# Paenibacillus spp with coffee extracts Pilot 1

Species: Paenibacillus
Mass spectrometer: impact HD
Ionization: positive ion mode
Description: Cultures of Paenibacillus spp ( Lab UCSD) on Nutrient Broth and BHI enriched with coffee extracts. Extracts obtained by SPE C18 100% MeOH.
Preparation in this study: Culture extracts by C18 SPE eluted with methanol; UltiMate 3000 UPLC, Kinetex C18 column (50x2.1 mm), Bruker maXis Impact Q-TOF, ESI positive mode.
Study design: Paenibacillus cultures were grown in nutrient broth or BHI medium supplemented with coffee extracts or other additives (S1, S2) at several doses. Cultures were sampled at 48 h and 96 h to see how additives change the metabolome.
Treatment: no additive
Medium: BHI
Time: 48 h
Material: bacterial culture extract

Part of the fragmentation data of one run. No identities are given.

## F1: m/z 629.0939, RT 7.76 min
[117.059, 7];[175.109, 8];[313.184, 7];[389.239, 6];[627.164, 5];[627.539, 5];[629.093, 999]

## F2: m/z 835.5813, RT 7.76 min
[157.097, 14];[685.439, 52];[686.441, 18];[738.754, 12];[739.264, 8];[753.269, 19];[753.521, 15];[773.264, 8];[779.529, 19];[779.856, 9];[780.200, 12];[794.539, 12];[794.877, 11];[800.550, 10];[806.560, 67];[807.056, 42];[807.564, 10];[808.882, 10];[809.216, 29];[809.550, 32];[809.881, 15];[810.207, 10];[813.546, 9];[813.889, 10];[814.222, 9];[814.548, 9];[815.061, 8];[815.310, 22];[815.561, 20];[815.819, 10];[820.541, 8];[822.814, 13];[833.560, 25];[833.824, 23];[834.067, 29];[835.580, 999]

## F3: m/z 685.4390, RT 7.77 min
[104.960, 7];[176.040, 9];[214.948, 7];[228.968, 5];[240.948, 7];[519.258, 10];[628.759, 40];[629.091, 42];[629.424, 21];[629.764, 6];[647.363, 69];[648.370, 14];[662.783, 11];[663.117, 16];[663.460, 5];[663.779, 8];[682.116, 9];[682.460, 6];[682.784, 10];[683.353, 7];[683.448, 9];[685.438, 999]

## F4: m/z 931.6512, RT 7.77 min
[117.059, 13];[175.108, 12];[215.122, 6];[233.157, 6];[447.293, 8];[563.376, 6];[621.416, 6];[753.267, 8];[780.567, 15];[828.225, 6];[828.561, 6];[835.587, 11];[836.077, 10];[836.589, 11];[843.236, 10];[852.087, 5];[853.582, 10];[854.593, 5];[858.091, 7];[872.599, 7];[876.930, 26];[877.263, 33];[877.601, 28];[877.935, 13];[892.608, 5];[895.105, 6];[902.629, 8];[906.279, 9];[906.615, 9];[906.952, 10];[907.280, 6];[911.282, 10];[911.612, 10];[912.609, 5];[929.856, 6];[931.650, 999]

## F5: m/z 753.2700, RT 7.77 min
[409.262, 19];[438.280, 20];[467.298, 19];[473.971, 28];[493.659, 19];[496.329, 17];[519.255, 22];[525.350, 22];[554.368, 17];[583.396, 18];[612.918, 19];[629.091, 23];[641.433, 18];[685.436, 87];[686.440, 33];[692.466, 21];[711.224, 21];[726.831, 23];[736.742, 28];[738.507, 170];[738.758, 245];[739.009, 259];[739.084, 17];[739.259, 152];[739.507, 63];[739.760, 27];[749.767, 23];[750.020, 28];[750.164, 37];[750.271, 17];[750.503, 56];[750.841, 47];[751.171, 36];[751.251, 47];[751.498, 41];[753.268, 999]

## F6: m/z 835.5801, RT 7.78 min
[157.095, 14];[685.438, 39];[686.438, 17];[687.448, 7];[753.014, 7];[753.275, 12];[753.519, 8];[753.778, 7];[779.526, 11];[779.858, 14];[780.204, 8];[789.792, 7];[794.543, 7];[800.560, 7];[801.301, 6];[806.556, 17];[807.064, 14];[807.559, 8];[808.871, 8];[809.213, 21];[809.550, 14];[809.883, 9];[813.550, 9];[813.888, 14];[814.216, 10];[815.055, 7];[815.313, 17];[815.559, 16];[815.823, 9];[822.807, 10];[832.889, 6];[833.569, 22];[833.825, 25];[833.890, 10];[834.071, 31];[835.581, 999]

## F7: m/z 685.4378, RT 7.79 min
[90.940, 7];[104.958, 13];[172.952, 6];[186.971, 9];[214.947, 5];[228.961, 6];[519.262, 19];[628.757, 36];[629.094, 44];[629.424, 23];[647.367, 66];[648.099, 6];[648.368, 22];[649.105, 6];[657.435, 7];[662.104, 7];[662.781, 19];[663.115, 10];[663.454, 14];[682.115, 5];[682.457, 14];[682.801, 8];[683.126, 5];[683.456, 7];[685.437, 999]

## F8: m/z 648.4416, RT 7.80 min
[104.958, 10];[117.060, 9];[158.938, 9];[186.971, 14];[214.946, 11];[228.967, 8];[240.947, 13];[244.111, 16];[254.963, 12];[409.261, 11];[447.285, 8];[496.325, 11];[608.422, 48];[609.431, 14];[621.413, 11];[628.423, 30];[628.757, 282];[629.094, 275];[629.427, 162];[629.757, 39];[630.094, 22];[645.422, 9];[645.556, 13];[646.527, 8];[646.778, 7];[648.441, 999]

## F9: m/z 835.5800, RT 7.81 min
[99.047, 7];[157.096, 15];[685.434, 22];[686.442, 8];[753.267, 9];[753.517, 7];[779.531, 6];[779.858, 11];[780.195, 12];[790.043, 8];[794.874, 6];[800.548, 6];[800.787, 7];[801.308, 7];[806.553, 6];[808.878, 6];[809.213, 11];[809.546, 14];[809.887, 7];[813.545, 6];[813.888, 10];[814.215, 14];[814.543, 9];[815.064, 7];[815.312, 13];[815.561, 15];[815.816, 12];[822.819, 7];[823.066, 7];[823.313, 7];[833.233, 7];[833.558, 21];[833.820, 21];[833.890, 10];[834.069, 19];[835.579, 999]

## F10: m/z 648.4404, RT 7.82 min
[115.041, 8];[117.059, 8];[172.957, 8];[175.109, 7];[214.948, 13];[240.950, 8];[244.109, 15];[254.966, 10];[268.983, 7];[371.229, 10];[380.735, 7];[389.238, 8];[409.260, 7];[608.422, 44];[609.422, 12];[621.419, 7];[628.078, 7];[628.414, 11];[628.758, 240];[629.090, 230];[629.427, 123];[629.762, 48];[630.095, 12];[630.437, 7];[645.426, 8];[645.483, 7];[645.536, 8];[646.756, 11];[648.440, 999]

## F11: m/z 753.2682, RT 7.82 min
[438.279, 24];[467.302, 16];[493.323, 17];[496.826, 16];[512.673, 15];[525.340, 15];[583.385, 14];[641.429, 17];[641.931, 21];[648.445, 15];[685.434, 75];[686.444, 54];[730.820, 17];[731.154, 20];[736.498, 18];[736.992, 20];[738.507, 132];[738.757, 209];[739.008, 208];[739.260, 118];[739.507, 56];[739.754, 23];[749.763, 20];[750.009, 35];[750.171, 38];[750.260, 27];[750.504, 47];[750.831, 39];[751.001, 32];[751.174, 23];[751.254, 32];[751.500, 60];[753.267, 999]

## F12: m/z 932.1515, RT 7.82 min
[117.060, 11];[175.108, 9];[621.425, 5];[737.494, 6];[780.562, 44];[781.558, 16];[828.556, 11];[835.580, 19];[836.084, 21];[836.578, 11];[837.087, 6];[843.574, 8];[852.081, 6];[862.580, 8];[865.105, 6];[876.922, 22];[877.262, 40];[877.594, 41];[877.926, 18];[891.951, 6];[892.864, 7];[903.129, 6];[906.273, 7];[906.603, 6];[906.953, 6];[910.945, 14];[911.278, 14];[911.619, 17];[911.951, 9];[928.878, 7];[929.373, 6];[929.857, 8];[930.100, 6];[930.632, 47];[932.150, 999]

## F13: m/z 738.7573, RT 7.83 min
[64.938, 16];[172.953, 17];[254.964, 20];[409.259, 17];[435.277, 16];[438.276, 17];[496.319, 21];[519.255, 45];[554.365, 33];[612.411, 17];[628.755, 20];[641.438, 23];[641.944, 16];[648.442, 27];[662.777, 19];[670.454, 16];[679.460, 16];[692.134, 19];[700.214, 18];[700.474, 15];[721.152, 20];[725.730, 17];[725.979, 17];[727.288, 15];[729.004, 15];[735.483, 66];[735.827, 71];[736.158, 63];[736.289, 14];[736.493, 159];[736.737, 92];[736.989, 104];[737.240, 63];[738.757, 999]

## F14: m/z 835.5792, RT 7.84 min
[157.095, 17];[177.094, 7];[215.143, 5];[685.435, 26];[686.448, 8];[739.008, 6];[753.267, 7];[753.522, 6];[779.521, 7];[779.858, 10];[780.194, 11];[780.533, 5];[789.790, 6];[801.055, 7];[801.301, 5];[809.217, 9];[809.544, 9];[811.809, 6];[813.549, 9];[813.892, 14];[814.221, 10];[814.552, 9];[815.061, 7];[815.307, 12];[815.551, 12];[815.808, 11];[816.065, 5];[822.798, 5];[823.047, 6];[823.312, 5];[832.899, 6];[833.564, 24];[833.822, 23];[833.893, 8];[834.069, 17];[835.578, 999]

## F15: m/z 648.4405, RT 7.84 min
[117.060, 12];[172.954, 10];[176.041, 8];[186.971, 11];[228.961, 5];[233.155, 7];[240.946, 9];[244.111, 7];[254.968, 5];[351.217, 7];[380.233, 8];[409.261, 12];[447.289, 8];[608.418, 53];[609.421, 24];[628.092, 9];[628.757, 123];[629.089, 128];[629.425, 64];[629.766, 32];[630.094, 7];[645.546, 14];[646.757, 8];[648.439, 999]

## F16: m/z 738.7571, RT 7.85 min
[186.971, 30];[240.948, 20];[254.966, 21];[380.231, 16];[415.931, 14];[435.281, 25];[438.275, 15];[447.291, 16];[496.325, 17];[512.672, 16];[519.261, 35];[520.259, 15];[525.354, 14];[554.375, 18];[612.913, 17];[629.097, 18];[641.432, 14];[648.103, 18];[648.781, 18];[670.459, 14];[699.968, 15];[711.825, 14];[713.459, 16];[713.791, 15];[725.477, 19];[735.487, 72];[735.821, 68];[736.156, 43];[736.291, 14];[736.487, 139];[736.735, 123];[736.823, 19];[736.993, 85];[737.240, 59];[738.757, 999]

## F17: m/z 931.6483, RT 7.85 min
[157.076, 8];[175.106, 8];[215.124, 10];[780.562, 29];[781.565, 14];[828.219, 11];[828.577, 9];[828.897, 7];[833.551, 8];[835.581, 24];[836.087, 24];[836.584, 18];[848.232, 8];[852.096, 12];[864.598, 12];[865.111, 18];[865.590, 8];[876.922, 43];[877.262, 55];[877.588, 48];[877.929, 29];[878.270, 14];[878.935, 7];[906.943, 8];[907.274, 8];[910.950, 23];[911.286, 17];[911.619, 29];[911.950, 15];[912.299, 10];[929.148, 10];[929.619, 9];[929.859, 10];[929.956, 10];[930.114, 7];[931.648, 999]

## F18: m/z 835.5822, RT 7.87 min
[157.096, 18];[215.145, 6];[685.440, 33];[686.439, 10];[753.268, 9];[753.518, 13];[767.527, 5];[767.783, 5];[779.527, 14];[779.862, 15];[780.202, 9];[780.561, 6];[789.542, 6];[789.792, 7];[790.040, 6];[800.801, 9];[809.223, 8];[809.550, 5];[813.546, 9];[813.888, 20];[814.226, 13];[814.545, 6];[815.061, 8];[815.312, 9];[815.565, 13];[815.810, 9];[816.069, 6];[822.562, 6];[832.891, 6];[833.226, 8];[833.348, 8];[833.569, 29];[833.820, 15];[833.898, 11];[834.070, 24];[835.582, 999]

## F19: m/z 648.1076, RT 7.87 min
[117.059, 11];[172.957, 6];[175.109, 10];[186.971, 7];[214.947, 7];[240.952, 5];[254.966, 11];[389.235, 5];[409.265, 6];[447.287, 9];[563.370, 5];[608.422, 74];[609.419, 22];[628.087, 6];[628.421, 9];[628.761, 56];[629.097, 65];[629.427, 46];[629.763, 16];[645.455, 6];[645.556, 9];[648.107, 999]

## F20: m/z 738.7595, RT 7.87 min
[172.957, 18];[175.108, 18];[214.944, 16];[254.965, 26];[409.258, 21];[438.280, 28];[447.286, 16];[454.964, 15];[467.301, 23];[496.327, 15];[519.262, 24];[525.344, 17];[554.370, 15];[641.429, 26];[648.109, 21];[648.447, 19];[648.777, 21];[711.491, 17];[711.823, 26];[712.154, 17];[712.480, 17];[725.476, 27];[725.734, 21];[735.489, 77];[735.828, 62];[735.894, 20];[736.156, 52];[736.488, 83];[736.742, 104];[736.838, 24];[736.988, 71];[737.243, 56];[738.758, 999]

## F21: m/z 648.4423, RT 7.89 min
[104.960, 6];[117.060, 10];[186.973, 7];[244.111, 5];[389.241, 7];[438.781, 6];[447.282, 8];[505.331, 7];[608.419, 33];[609.427, 16];[621.417, 6];[628.758, 33];[629.097, 37];[629.431, 16];[629.758, 11];[645.541, 10];[646.765, 6];[648.442, 999]

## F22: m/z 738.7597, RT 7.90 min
[186.100, 18];[415.934, 21];[438.286, 28];[447.286, 21];[467.306, 31];[496.328, 42];[519.259, 31];[525.349, 19];[583.401, 22];[648.112, 41];[648.455, 19];[667.452, 26];[667.789, 18];[699.976, 28];[700.220, 20];[700.460, 18];[712.143, 24];[713.463, 20];[713.808, 18];[725.983, 20];[735.489, 60];[735.827, 64];[736.094, 23];[736.160, 48];[736.299, 18];[736.490, 124];[736.735, 112];[736.988, 101];[737.237, 50];[738.760, 999]

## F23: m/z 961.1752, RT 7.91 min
[157.075, 10];[186.100, 7];[233.160, 9];[737.499, 8];[753.523, 7];[780.563, 9];[835.582, 11];[836.583, 11];[847.910, 16];[859.600, 9];[862.251, 14];[864.608, 12];[865.101, 10];[876.937, 9];[877.262, 24];[877.591, 11];[877.930, 9];[881.109, 9];[881.918, 12];[882.580, 8];[897.273, 7];[910.956, 19];[911.282, 21];[911.620, 17];[911.955, 8];[923.638, 11];[924.124, 11];[931.651, 64];[932.153, 56];[932.667, 23];[933.169, 8];[958.678, 7];[959.136, 10];[959.202, 9];[959.660, 130];[961.174, 999]

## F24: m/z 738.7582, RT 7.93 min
[172.955, 19];[371.234, 17];[409.260, 28];[435.281, 40];[438.276, 28];[519.255, 21];[525.347, 20];[583.386, 27];[583.897, 22];[587.542, 19];[642.438, 20];[648.104, 54];[648.444, 37];[648.781, 16];[667.784, 27];[670.953, 17];[671.465, 17];[677.795, 16];[682.463, 22];[700.469, 18];[703.733, 20];[712.491, 19];[713.805, 26];[714.972, 20];[725.977, 22];[735.488, 43];[735.824, 74];[735.893, 19];[736.145, 20];[736.489, 110];[736.678, 23];[736.740, 118];[736.840, 23];[736.985, 91];[737.242, 66];[738.758, 999]

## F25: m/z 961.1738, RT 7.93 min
[99.046, 8];[117.059, 25];[157.098, 7];[186.103, 7];[214.946, 11];[240.948, 9];[254.963, 8];[737.499, 7];[828.550, 9];[828.897, 8];[835.583, 11];[836.064, 16];[848.571, 8];[862.591, 12];[864.592, 7];[876.930, 16];[877.278, 15];[877.575, 7];[880.614, 8];[881.600, 15];[881.934, 8];[886.629, 7];[887.101, 8];[896.608, 7];[910.950, 29];[911.281, 20];[911.624, 19];[911.952, 7];[923.631, 7];[924.141, 8];[931.654, 31];[932.144, 26];[932.671, 13];[957.617, 13];[959.658, 95];[961.173, 999]

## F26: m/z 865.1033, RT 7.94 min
[157.097, 22];[753.513, 17];[764.274, 12];[780.567, 47];[781.567, 22];[800.798, 12];[808.875, 11];[813.554, 30];[813.883, 24];[814.221, 18];[814.559, 18];[823.060, 17];[823.317, 13];[826.319, 18];[826.562, 14];[835.582, 140];[836.084, 83];[836.584, 33];[837.080, 13];[842.904, 14];[843.568, 13];[843.896, 12];[844.577, 11];[847.573, 18];[847.913, 14];[848.246, 16];[848.326, 13];[848.583, 12];[862.250, 184];[862.585, 269];[862.916, 251];[863.098, 14];[863.252, 113];[863.346, 17];[863.587, 85];[865.102, 999]

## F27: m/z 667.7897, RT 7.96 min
[90.940, 10];[104.958, 16];[115.043, 10];[158.939, 10];[172.953, 19];[186.972, 23];[214.947, 15];[228.967, 19];[240.947, 9];[254.966, 14];[409.265, 12];[447.284, 9];[519.255, 84];[520.265, 23];[647.430, 37];[647.767, 23];[648.107, 578];[648.441, 474];[648.776, 260];[649.110, 118];[649.452, 34];[664.437, 16];[665.356, 50];[665.432, 8];[666.121, 9];[667.788, 999]

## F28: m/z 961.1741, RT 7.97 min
[117.060, 10];[157.075, 5];[175.110, 12];[186.099, 11];[214.950, 5];[228.965, 6];[233.155, 7];[240.944, 9];[254.965, 7];[447.286, 7];[737.506, 8];[753.510, 6];[795.550, 6];[813.898, 10];[862.586, 8];[863.248, 7];[864.592, 8];[865.114, 11];[877.252, 9];[877.602, 6];[881.601, 7];[881.946, 9];[896.601, 7];[896.948, 10];[897.609, 7];[910.953, 12];[911.289, 14];[911.613, 13];[911.957, 13];[931.651, 17];[932.141, 12];[957.273, 7];[957.604, 6];[959.664, 76];[961.174, 999]

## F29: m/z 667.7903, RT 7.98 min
[117.060, 8];[172.953, 15];[186.102, 8];[186.973, 6];[214.948, 12];[228.966, 12];[240.952, 9];[254.967, 12];[268.986, 7];[371.234, 8];[389.246, 7];[429.265, 6];[447.292, 10];[519.260, 64];[520.267, 12];[525.338, 6];[642.441, 7];[647.435, 29];[647.765, 16];[648.027, 7];[648.109, 424];[648.445, 385];[648.777, 193];[649.110, 99];[649.445, 30];[649.786, 7];[652.683, 9];[664.437, 15];[664.499, 6];[665.361, 36];[665.420, 9];[666.106, 9];[667.789, 999]

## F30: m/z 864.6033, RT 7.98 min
[115.043, 8];[157.097, 13];[240.951, 7];[429.273, 10];[753.771, 9];[767.527, 7];[775.525, 8];[780.560, 26];[781.564, 15];[794.586, 12];[795.581, 10];[811.561, 7];[813.541, 22];[813.886, 23];[814.221, 13];[814.559, 9];[815.565, 9];[823.067, 7];[824.289, 7];[833.560, 10];[835.578, 29];[836.088, 10];[842.897, 7];[847.569, 9];[847.909, 15];[848.332, 9];[848.585, 16];[849.083, 8];[861.918, 8];[862.251, 156];[862.487, 8];[862.587, 208];[862.840, 8];[862.919, 152];[863.095, 19];[864.603, 999]

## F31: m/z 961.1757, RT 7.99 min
[117.059, 7];[157.075, 9];[175.108, 6];[186.103, 8];[240.948, 7];[389.239, 9];[621.410, 8];[648.103, 11];[679.462, 7];[764.282, 6];[796.563, 7];[814.220, 8];[862.923, 6];[864.599, 10];[865.095, 11];[865.602, 12];[877.254, 9];[881.112, 8];[881.947, 7];[882.597, 6];[896.606, 9];[896.937, 11];[897.279, 6];[910.957, 11];[911.283, 14];[911.615, 16];[911.950, 11];[918.861, 6];[930.977, 8];[931.652, 13];[945.299, 6];[957.612, 10];[958.199, 6];[958.697, 6];[959.657, 68];[961.175, 999]

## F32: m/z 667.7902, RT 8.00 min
[90.941, 7];[117.059, 9];[172.953, 20];[175.107, 8];[214.948, 8];[228.962, 12];[240.950, 8];[254.965, 11];[351.219, 7];[447.289, 8];[467.805, 7];[519.260, 47];[520.256, 11];[647.428, 18];[647.768, 27];[648.106, 377];[648.443, 375];[648.779, 202];[649.112, 81];[649.452, 33];[649.773, 8];[665.357, 31];[666.112, 10];[667.791, 999]

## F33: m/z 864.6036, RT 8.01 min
[80.994, 6];[99.046, 8];[157.096, 30];[177.094, 6];[739.012, 7];[753.014, 8];[753.267, 11];[753.523, 13];[780.566, 8];[794.583, 29];[795.583, 14];[813.554, 17];[813.887, 18];[814.230, 7];[814.552, 6];[822.819, 10];[823.060, 6];[823.311, 6];[823.568, 11];[824.540, 6];[833.563, 9];[836.087, 6];[847.575, 19];[847.915, 12];[848.247, 7];[848.339, 11];[848.580, 7];[848.845, 11];[861.582, 7];[862.253, 97];[862.587, 151];[862.833, 12];[862.923, 120];[863.029, 7];[863.090, 13];[864.604, 999]

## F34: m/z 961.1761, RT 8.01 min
[117.060, 26];[175.107, 7];[240.949, 9];[447.297, 8];[737.509, 8];[768.028, 7];[814.217, 7];[847.900, 7];[862.587, 11];[862.916, 7];[864.609, 25];[865.122, 10];[865.606, 11];[877.270, 7];[881.119, 7];[881.935, 9];[882.262, 7];[886.638, 7];[894.126, 6];[894.624, 8];[896.608, 14];[896.935, 12];[897.280, 22];[897.615, 9];[910.954, 10];[911.294, 16];[911.614, 9];[911.962, 11];[916.286, 7];[930.314, 7];[930.979, 7];[932.153, 7];[932.652, 7];[945.319, 8];[959.658, 76];[961.177, 999]

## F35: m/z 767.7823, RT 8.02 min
[102.094, 45];[435.282, 34];[648.446, 50];[685.440, 133];[686.436, 46];[711.822, 35];[738.512, 59];[738.757, 44];[739.010, 70];[739.270, 64];[745.840, 34];[751.252, 41];[751.512, 36];[751.750, 38];[752.768, 39];[753.020, 480];[753.271, 724];[753.521, 728];[753.769, 369];[754.022, 191];[754.281, 56];[764.023, 156];[764.277, 635];[764.528, 734];[764.781, 404];[764.853, 309];[765.029, 194];[765.188, 316];[765.280, 121];[765.524, 309];[765.720, 66];[765.773, 62];[765.861, 120];[766.015, 56];[766.194, 59];[767.782, 999]

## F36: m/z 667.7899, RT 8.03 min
[104.959, 7];[117.059, 9];[172.957, 10];[186.098, 10];[186.971, 9];[214.944, 9];[215.125, 7];[240.947, 12];[254.965, 12];[389.246, 7];[447.287, 7];[473.267, 6];[496.326, 7];[505.333, 9];[519.257, 36];[520.256, 10];[647.431, 8];[647.770, 11];[648.106, 266];[648.439, 245];[648.776, 111];[649.108, 42];[649.445, 23];[665.351, 18];[666.110, 7];[667.789, 999]

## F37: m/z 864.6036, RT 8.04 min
[80.994, 5];[99.045, 7];[157.096, 23];[215.144, 8];[794.579, 47];[795.582, 30];[800.795, 8];[812.061, 6];[813.554, 10];[813.873, 8];[814.224, 5];[822.822, 7];[823.060, 8];[823.564, 8];[826.312, 8];[833.577, 9];[838.584, 5];[844.590, 12];[844.825, 6];[847.582, 11];[847.911, 11];[848.250, 12];[848.337, 7];[848.558, 7];[848.835, 7];[849.079, 8];[860.807, 6];[861.594, 5];[862.251, 70];[862.587, 125];[862.844, 9];[862.920, 111];[863.093, 11];[864.602, 999]

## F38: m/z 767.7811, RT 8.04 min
[102.094, 36];[240.949, 35];[648.105, 33];[667.794, 39];[668.125, 32];[685.437, 88];[686.439, 35];[726.236, 40];[738.507, 82];[738.755, 82];[739.006, 44];[745.846, 34];[751.003, 43];[751.254, 59];[751.512, 62];[753.020, 454];[753.271, 743];[753.522, 752];[753.773, 355];[754.023, 179];[754.274, 52];[764.027, 194];[764.275, 646];[764.527, 699];[764.779, 498];[764.854, 212];[765.029, 208];[765.187, 326];[765.279, 81];[765.519, 298];[765.708, 57];[765.758, 73];[765.855, 114];[766.009, 61];[766.199, 41];[767.779, 999]

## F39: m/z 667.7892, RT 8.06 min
[115.043, 7];[117.061, 6];[172.953, 5];[175.110, 6];[176.042, 6];[186.970, 6];[254.965, 5];[351.211, 7];[380.239, 8];[409.259, 12];[438.276, 6];[447.284, 8];[467.303, 6];[473.276, 7];[496.823, 9];[519.258, 35];[520.262, 6];[525.353, 8];[647.772, 7];[648.107, 174];[648.440, 171];[648.775, 57];[649.112, 34];[649.435, 10];[665.357, 9];[665.449, 6];[665.556, 5];[666.110, 7];[667.789, 999]

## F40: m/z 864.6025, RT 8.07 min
[99.046, 6];[157.096, 27];[215.143, 7];[667.794, 6];[753.273, 10];[753.524, 11];[767.774, 9];[794.579, 93];[795.583, 43];[796.583, 10];[798.878, 7];[804.532, 6];[813.549, 9];[813.891, 16];[814.221, 13];[815.557, 6];[822.560, 7];[822.816, 15];[823.070, 11];[823.313, 13];[824.552, 7];[833.904, 7];[839.860, 6];[845.332, 6];[847.574, 21];[847.914, 18];[848.076, 10];[848.246, 14];[848.326, 11];[848.575, 9];[861.582, 8];[862.251, 92];[862.583, 93];[862.845, 9];[862.922, 91];[864.602, 999]
